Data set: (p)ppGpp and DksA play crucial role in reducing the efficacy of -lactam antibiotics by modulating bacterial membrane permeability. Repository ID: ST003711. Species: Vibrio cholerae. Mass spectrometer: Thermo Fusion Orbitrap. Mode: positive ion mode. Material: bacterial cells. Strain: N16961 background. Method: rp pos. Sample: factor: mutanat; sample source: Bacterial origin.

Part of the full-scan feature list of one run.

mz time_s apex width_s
286.282 6 3.1e3 11
237.185 10 5.5e3 28
135.945 10 4.3e3 27
179.179 10 2.9e3 9
143.082 11 3.3e3 18
450.113 13 3.0e3 19
236.209 13 2.9e3 9
95.061 13 2.2e3 18
100.076 15 5.6e3 28
173.080 15 4.2e3 12
177.127 15 3.0e3 16
216.996 17 4.2e3 14
150.006 17 4.0e3 16
129.066 17 3.9e3 27
207.159 17 3.0e3 16
143.034 17 2.5e3 12
183.101 19 8.1e3 11
83.049 19 4.2e3 14
449.122 20 5.0e3 16
234.952 20 3.6e3 14
104.079 20 3.3e3 14
225.147 20 2.5e3 16
142.167 22 4.0e3 9
107.951 22 3.9e3 21
112.076 22 2.7e3 18
139.050 24 3.0e3 14
373.081 26 5.0e3 11
163.940 26 4.4e3 18
98.097 31 9.0e3 7
145.035 33 3.4e4 5
162.991 33 3.2e4 5
115.123 33 2.8e4 7
125.986 33 2.7e4 5
166.986 33 1.4e4 9
185.115 36 3.1e4 9
225.183 36 2.5e4 16
193.120 36 1.4e4 14
441.298 38 3.0e4 12
255.172 38 2.5e4 7
313.214 38 2.2e4 7
120.966 42 2.0e4 7
208.982 45 1.4e4 16
198.086 45 1.3e4 12
141.091 45 1.0e4 12
119.086 45 9.8e3 23
652.053 47 2.6e4 7
404.026 47 2.2e4 7
405.010 47 1.8e4 14
191.103 47 7.8e3 7
97.029 49 2.4e4 9
207.098 49 2.3e4 7
187.000 49 2.0e4 12
276.119 49 1.7e4 9
99.044 49 1.0e4 305
166.094 49 6.2e3 200
356.633 50 2.8e4 7
85.029 50 2.7e4 7
367.082 50 2.7e4 5
347.025 50 2.6e4 16
219.098 50 2.4e4 5
642.082 50 1.7e4 7
526.954 50 1.5e4 14
163.060 50 1.4e4 7
433.020 50 1.3e4 7
583.065 50 1.2e4 11
291.119 50 1.2e4 16
119.017 50 9.2e3 9
374.103 50 7.4e3 11
163.148 50 4.9e3 23
194.118 52 1.8e4 41
485.064 52 1.1e4 9
77.060 52 6.3e3 14
214.089 52 5.2e3 19
278.183 52 4.1e3 16
604.043 54 1.5e4 11
161.094 54 7.3e3 14
103.039 54 4.9e3 12
117.055 54 4.6e3 27
174.087 54 4.3e3 9
412.042 56 1.5e4 11
237.079 56 1.3e4 41
472.001 56 1.2e4 11
477.146 56 5.1e3 25
86.060 56 5.0e3 14
118.086 56 4.9e3 9
125.039 58 1.5e4 34
148.043 58 8.9e3 9
164.984 58 5.8e3 14
640.045 58 5.5e3 25
235.246 58 4.6e3 14
306.243 58 4.4e3 16
235.154 58 3.3e3 9
183.102 59 8.4e3 51
142.948 59 5.7e3 7
146.081 59 4.0e3 11
118.050 59 3.6e3 28
219.098 61 2.3e4 7
189.073 61 1.0e4 11
369.007 61 6.0e3 11
221.113 61 5.7e3 9
